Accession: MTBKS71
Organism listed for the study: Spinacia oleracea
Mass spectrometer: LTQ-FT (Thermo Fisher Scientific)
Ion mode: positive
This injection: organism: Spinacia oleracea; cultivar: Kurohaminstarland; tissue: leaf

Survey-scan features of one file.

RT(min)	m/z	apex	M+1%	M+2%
6.79	493.118	2.1e4	-	-
6.79	360.150	2.0e4	-	-
6.79	495.114	1.7e4	-	-
6.79	657.246	1.2e4	-	-
6.82	695.201	1.3e4	-	-
6.85	614.258	2.6e4	-	-
6.85	235.181	2.3e4	-	-
6.85	315.129	2.1e4	-	-
6.89	1382.036	1.9e4	-	-
6.89	921.375	1.5e4	-	-
6.89	1216.762	1.0e4	-	-
6.89	532.224	9.5e3	-	-
6.89	379.038	9.4e3	-	-
6.92	691.041	2.7e4	-	-
6.92	614.271	2.5e4	-	-
6.92	569.230	2.4e4	-	-
6.92	552.845	2.1e4	-	-
6.92	691.056	2.1e4	-	-
6.92	425.266	1.7e4	-	-
6.92	552.856	1.7e4	-	-
6.92	364.270	1.6e4	-	-
6.92	502.588	1.4e4	-	-
6.92	368.565	1.2e4	-	-
6.92	368.559	1.1e4	-	-
6.92	223.457	8.6e3	-	-
6.94	552.826	3.0e4	-	-
6.94	400.181	2.0e4	-	-
6.94	1139.655	1.3e4	-	-
6.94	214.051	1.2e4	-	-
6.94	116.070	1.2e4	-	-
6.94	597.225	1.0e4	-	-
6.97	323.074	1.5e4	-	-
6.97	285.118	1.1e4	-	-
7.00	504.193	2.7e4	-	-
7.00	502.556	1.5e4	-	-
7.03	1044.385	2.8e4	-	-
7.03	460.674	1.3e4	-	-
7.03	222.097	8.0e3	-	-
7.06	1028.361	3.1e4	-	-
7.06	162.556	1.7e4	-	-
7.06	1027.856	1.0e4	-	-
7.06	384.151	8.0e3	-	-
7.09	811.273	2.0e4	-	-
7.09	361.134	1.7e4	-	-
7.09	289.092	1.5e4	-	-
7.09	506.180	1.1e4	-	-
7.09	363.069	1.1e4	-	-
7.09	1108.384	9.6e3	111	-
7.09	204.086	8.7e3	-	-
7.12	1369.978	2.2e4	163	-
7.12	552.817	2.2e4	-	-
7.12	204.087	1.3e4	-	-
7.16	1117.391	2.1e4	69	-
7.16	614.241	2.0e4	-	-
7.16	162.557	1.6e4	-	-
7.16	1029.364	1.1e4	-	-
7.16	1279.444	1.1e4	109	-
7.16	525.122	9.3e3	-	-
7.16	342.140	8.9e3	-	-
7.16	687.176	8.7e3	-	-
7.19	705.187	1.7e4	31	-
7.19	361.135	1.2e4	-	-
7.19	1288.448	8.7e3	-	-
7.22	1407.432	2.4e4	64	-
7.22	1386.501	1.4e4	-	-
7.22	1045.389	1.1e4	-	-
7.25	263.017	1.4e4	-	-
7.28	1047.305	3.0e4	-	-
7.28	864.321	2.4e4	-	-
7.28	502.579	1.7e4	-	-
7.28	460.700	1.5e4	-	-
7.28	1227.369	1.3e4	38	-
7.31	828.230	2.3e4	-	-
7.31	829.284	2.2e4	-	-
7.31	789.774	1.7e4	-	-
7.31	394.890	1.6e4	-	-
7.31	552.856	1.3e4	-	-
7.31	460.714	9.9e3	-	-
7.35	852.241	2.0e4	-	-
7.35	666.177	1.9e4	-	-
7.35	394.886	1.6e4	-	-
7.35	1105.633	1.5e4	-	-
7.35	425.259	1.4e4	-	-
7.37	690.188	2.5e4	-	-
7.37	177.040	1.8e4	-	-
7.37	502.570	1.3e4	-	-
7.37	177.039	1.1e4	-	-
7.37	324.060	8.4e3	-	-
7.40	691.019	2.7e4	-	-
7.40	622.256	2.6e4	-	-
7.40	552.822	1.7e4	-	-
7.40	339.093	1.6e4	-	-
7.40	683.144	1.2e4	-	-
7.40	368.545	8.6e3	-	-
7.43	614.239	2.8e4	-	-
7.43	789.733	2.1e4	-	-
7.43	502.562	1.8e4	-	-
7.43	460.683	1.5e4	-	-
7.43	299.133	8.6e3	-	-
7.46	342.140	1.8e4	-	-
7.46	502.582	1.5e4	-	-
7.49	394.890	1.4e4	-	-
7.49	502.587	1.4e4	-	-
7.49	366.285	1.1e4	-	-
7.49	1218.778	1.1e4	-	-
7.49	368.561	9.7e3	-	-
7.49	368.566	9.3e3	-	-
7.52	540.613	1.3e4	91	-
7.55	332.562	1.2e4	-	-
7.58	552.831	1.7e4	-	-
7.58	394.880	1.2e4	-	-
7.58	460.692	1.2e4	-	-
7.58	249.206	1.1e4	-	-
7.58	361.154	1.0e4	-	-
7.58	921.363	9.8e3	-	-
7.64	981.475	8.7e3	118	-
7.70	263.017	1.2e4	-	-
7.70	394.883	1.1e4	-	-
7.76	278.573	2.7e4	-	-
7.76	691.007	2.7e4	-	-
7.76	614.233	2.7e4	-	-
7.76	552.813	2.5e4	-	-
7.76	332.134	2.3e4	-	-
7.76	394.869	2.0e4	-	-
7.76	1139.656	1.9e4	-	-
7.76	502.559	1.7e4	-	-
7.76	460.676	1.7e4	-	-
7.76	425.243	1.6e4	-	-
7.76	345.512	1.1e4	-	-
7.79	614.255	1.8e4	-	-
7.79	1382.018	1.4e4	-	-
7.79	308.085	1.2e4	-	-
7.79	368.555	8.5e3	-	-
7.82	263.017	1.4e4	-	-
7.82	350.117	1.3e4	-	-
7.82	612.075	1.0e4	-	-
7.90	614.263	1.3e4	-	-
7.90	691.044	1.3e4	-	-
7.99	691.060	1.2e4	-	-
8.02	380.033	2.9e4	16	-
8.20	1140.659	1.3e4	-	-
8.20	614.246	1.1e4	-	-
8.20	552.824	9.7e3	-	-
8.20	789.740	8.8e3	-	-
8.23	691.024	1.1e4	-	-
8.23	236.184	8.8e3	-	-
8.26	307.084	1.6e4	-	-
8.36	540.613	2.1e4	-	-
8.42	552.829	7.9e3	-	-
8.45	552.845	9.4e3	-	-
8.48	614.271	1.1e4	-	-
8.61	540.947	1.6e4	-	-
8.61	691.020	1.1e4	-	-
8.61	789.732	8.1e3	-	-
8.64	614.241	1.1e4	-	-
8.64	552.819	9.5e3	-	-
8.67	350.117	1.3e4	-	-
8.80	789.762	9.1e3	-	-
8.80	614.270	8.0e3	-	-
8.89	249.206	8.2e3	-	-
8.92	691.032	1.2e4	-	-
8.92	789.749	9.0e3	-	-
8.95	552.826	9.0e3	-	-
9.08	691.020	1.0e4	-	-
9.08	552.819	8.8e3	-	-
9.11	614.245	1.0e4	-	-
9.20	552.836	8.8e3	-	-
9.20	551.353	8.4e3	-	-
9.26	350.117	1.3e4	-	-
9.30	613.160	8.0e3	-	-
9.33	307.084	2.6e4	-	-
9.42	789.763	8.6e3	-	-
9.49	614.240	8.8e3	-	-
9.55	691.064	9.8e3	-	-
9.55	614.281	9.0e3	-	-
9.62	350.117	1.3e4	-	-
9.68	242.990	7.9e3	-	-
9.72	614.248	1.1e4	-	-
9.75	552.826	9.5e3	-	-
9.78	350.117	1.4e4	-	-
9.78	691.037	1.1e4	-	-
9.78	789.755	8.4e3	-	-
9.81	552.833	9.3e3	-	-
9.91	230.990	1.2e4	-	-
9.95	691.027	1.2e4	-	-
9.98	249.206	8.1e3	-	-
10.05	394.878	8.1e3	-	-
10.08	350.117	1.1e4	-	-
10.11	614.238	1.2e4	-	-
10.11	691.018	1.1e4	-	-
10.11	552.816	9.2e3	-	-
10.11	210.061	9.0e3	-	-
10.11	789.728	8.6e3	-	-
10.14	236.184	8.1e3	-	-
10.18	230.990	1.7e4	9	-
10.24	551.353	8.9e3	-	-
10.31	230.990	1.8e4	-	-
10.31	350.117	1.1e4	-	-
10.37	691.032	1.1e4	-	-
10.37	614.251	1.0e4	-	-
10.37	789.744	7.9e3	-	-
10.40	210.061	1.1e4	-	-
10.47	230.990	1.5e4	-	-
10.47	350.117	1.1e4	-	-
10.47	394.876	7.9e3	-	-
10.50	691.060	1.1e4	-	-
10.50	614.278	1.0e4	-	-
10.50	789.776	8.4e3	-	-
10.53	614.244	9.9e3	-	-
10.53	789.734	8.1e3	-	-
10.66	691.045	1.1e4	-	-
10.66	552.839	9.0e3	-	-
10.75	150.058	1.4e4	-	-
10.75	691.032	1.2e4	-	-
10.81	691.009	8.4e3	-	-
10.85	210.061	1.6e4	-	-
10.85	614.248	1.1e4	-	-
10.97	691.053	1.4e4	-	-
10.97	614.270	1.3e4	-	-
10.97	552.843	1.1e4	-	-
10.97	789.775	1.1e4	-	-
10.97	425.266	8.5e3	-	-
10.97	502.586	8.0e3	-	-
11.00	691.035	1.9e4	-	-
11.00	789.751	1.5e4	-	-
11.00	425.258	1.1e4	-	-
11.00	502.576	1.1e4	-	-
11.00	1382.025	1.0e4	-	-
11.00	1105.635	1.0e4	-	-
11.00	921.369	9.7e3	-	-
11.03	230.990	2.3e4	8	7
11.03	210.061	1.9e4	-	-
11.03	906.932	1.9e4	-	-
11.03	614.255	1.9e4	-	-
11.03	394.881	1.1e4	-	-
11.03	193.034	1.1e4	-	-
11.03	595.626	1.1e4	-	-
11.03	460.694	1.0e4	-	-
11.03	234.061	9.4e3	-	-
11.03	249.206	8.3e3	-	-
11.06	423.018	3.1e4	-	-
11.06	385.062	1.7e4	-	-
11.12	906.431	2.1e4	-	-
11.12	307.585	9.7e3	-	-
11.15	691.011	1.4e4	-	-
11.15	614.238	1.3e4	-	-
11.15	552.813	1.1e4	-	-
11.15	789.729	9.9e3	-	-
11.15	394.869	9.4e3	-	-
11.15	502.558	9.0e3	-	-
11.15	350.117	8.7e3	-	-
11.18	437.973	1.1e4	-	-
11.21	332.562	1.5e4	24	-
11.24	664.118	2.4e4	20	-
11.24	428.576	1.1e4	-	-
11.24	789.738	1.1e4	-	-
11.24	394.875	8.1e3	-	-
11.30	907.433	1.0e4	-	-
11.33	350.117	1.0e4	-	-
11.36	789.764	1.0e4	-	-
11.36	403.599	9.6e3	-	-
11.39	691.138	2.1e4	53	-
11.39	614.285	1.3e4	-	-
11.39	691.065	1.3e4	-	-
11.39	552.858	1.2e4	-	-
11.39	438.981	1.1e4	-	-
11.42	385.062	2.2e4	20	-
11.42	499.613	1.1e4	-	-
11.42	801.309	1.1e4	43	-
11.42	577.089	8.7e3	-	-
11.45	595.125	2.7e4	43	-
11.45	402.088	2.2e4	-	-
11.45	769.116	1.8e4	26	-
11.45	234.061	1.2e4	-	-
11.45	409.020	1.1e4	-	-
11.45	786.144	1.0e4	-	-
11.48	542.145	1.6e4	-	-
11.48	193.034	1.1e4	-	-
11.48	787.152	1.0e4	62	-
11.51	210.061	2.3e4	-	-
11.51	230.990	2.3e4	-	-
11.54	350.117	9.1e3	-	-
11.66	691.067	1.2e4	-	-
11.66	614.283	1.2e4	-	-
11.70	344.486	2.3e4	-	-
11.70	308.082	1.5e4	-	-
11.70	406.146	1.3e4	-	-
11.70	552.848	1.2e4	-	-
11.70	394.895	9.2e3	-	-
11.70	1382.064	9.0e3	-	-
11.70	425.270	8.6e3	-	-
11.70	1105.661	8.4e3	-	-
11.70	308.091	8.4e3	-	-
11.70	409.097	8.0e3	-	-
11.72	552.828	1.4e4	-	-
11.72	308.081	1.0e4	-	-
11.72	551.353	8.6e3	-	-
11.72	460.693	8.0e3	-	-
11.75	691.037	1.8e4	-	-
11.75	614.257	1.6e4	-	-
11.75	1382.034	8.6e3	-	-
11.75	921.375	8.3e3	-	-
11.84	330.060	1.0e4	-	-
11.87	348.071	1.7e4	-	-
11.87	789.770	1.2e4	-	-
11.87	552.851	1.0e4	-	-
11.93	1119.728	8.9e3	-	-
11.96	691.028	2.3e4	-	-
11.96	614.250	2.2e4	-	-
11.96	552.826	1.9e4	-	-
11.96	789.743	1.8e4	-	-
11.96	394.880	1.6e4	-	-
11.96	350.117	1.5e4	-	-
11.96	425.254	1.4e4	-	-
11.96	502.571	1.4e4	-	-
11.96	460.691	1.4e4	-	-
11.96	368.556	1.1e4	-	-
11.96	921.368	1.1e4	-	-
11.98	371.605	1.3e4	-	-
11.98	1382.025	1.3e4	-	-
12.01	308.085	2.6e4	-	-
12.01	691.047	2.3e4	-	-
12.01	614.267	2.3e4	-	-
12.01	613.662	2.0e4	-	-
12.01	403.097	1.9e4	30	-
12.01	552.841	1.8e4	-	-
12.01	552.833	1.4e4	-	-
12.01	921.387	1.4e4	-	-
12.01	502.585	1.4e4	-	-
12.01	460.703	1.4e4	-	-
12.01	306.580	1.3e4	-	-
12.01	394.891	1.2e4	-	-
12.01	425.266	1.1e4	-	-
12.01	425.260	1.0e4	-	-
12.01	691.066	9.7e3	-	-
12.01	460.710	9.1e3	-	-
12.01	460.698	8.7e3	-	-
12.01	153.792	8.6e3	-	-
12.01	502.592	7.9e3	-	-
12.03	394.092	1.5e4	-	-
12.03	789.754	1.5e4	-	-
12.03	1105.649	1.3e4	-	-
12.03	394.887	1.2e4	-	-
12.03	535.189	1.0e4	-	-
12.09	394.883	9.6e3	-	-
12.11	307.586	9.7e3	-	-
12.14	540.613	2.0e4	91	-
12.20	614.262	1.2e4	-	-
12.27	236.184	7.9e3	-	-
12.30	376.162	2.4e4	-	-
12.30	614.235	1.1e4	-	-
12.30	552.814	1.0e4	-	-
12.33	245.077	2.9e4	10	-
12.37	404.924	1.6e4	42	-
12.37	551.353	8.6e3	68	-
12.37	249.206	8.2e3	-	-
12.37	502.571	8.1e3	-	-
12.40	286.104	1.5e4	-	-
12.46	405.175	1.3e4	-	-
12.46	469.354	8.7e3	-	-
12.49	398.202	1.6e4	-	-
12.49	691.072	1.4e4	-	-
12.49	380.301	1.3e4	-	-
12.49	460.718	8.9e3	-	-
12.49	321.166	8.8e3	-	-
12.53	691.060	2.3e4	-	-
12.53	614.277	2.3e4	-	-
12.53	394.896	1.6e4	-	-
12.53	173.128	1.6e4	-	-
12.53	502.593	1.4e4	-	-
12.53	173.129	1.3e4	-	-
12.53	1232.793	1.3e4	83	-
12.53	425.272	1.3e4	-	-
12.53	460.711	1.2e4	-	-
12.53	368.569	1.1e4	-	-
12.53	132.102	8.5e3	-	-
12.53	359.737	7.9e3	-	-
12.55	425.262	1.2e4	-	-
12.59	614.265	1.8e4	-	-
12.59	552.841	1.6e4	-	-
12.59	460.700	1.2e4	-	-
12.59	502.584	1.2e4	-	-
12.59	812.418	1.0e4	-	-
12.59	368.562	9.0e3	-	-
12.62	405.175	1.5e4	-	-
12.65	434.214	2.7e4	23	-
12.65	394.885	1.1e4	-	-
12.68	182.081	2.9e4	-	-
12.68	540.613	2.2e4	13	-
12.68	425.284	9.4e3	-	-
12.71	404.924	2.0e4	-	-
12.71	350.117	1.6e4	-	-
12.73	223.108	2.2e4	-	-
12.73	691.041	1.8e4	-	-
12.73	789.754	1.6e4	-	-
12.73	502.578	9.9e3	-	-
12.76	696.236	2.8e4	32	-
12.76	811.919	2.1e4	-	-
12.76	1118.725	1.4e4	-	-
12.76	698.251	1.3e4	-	-
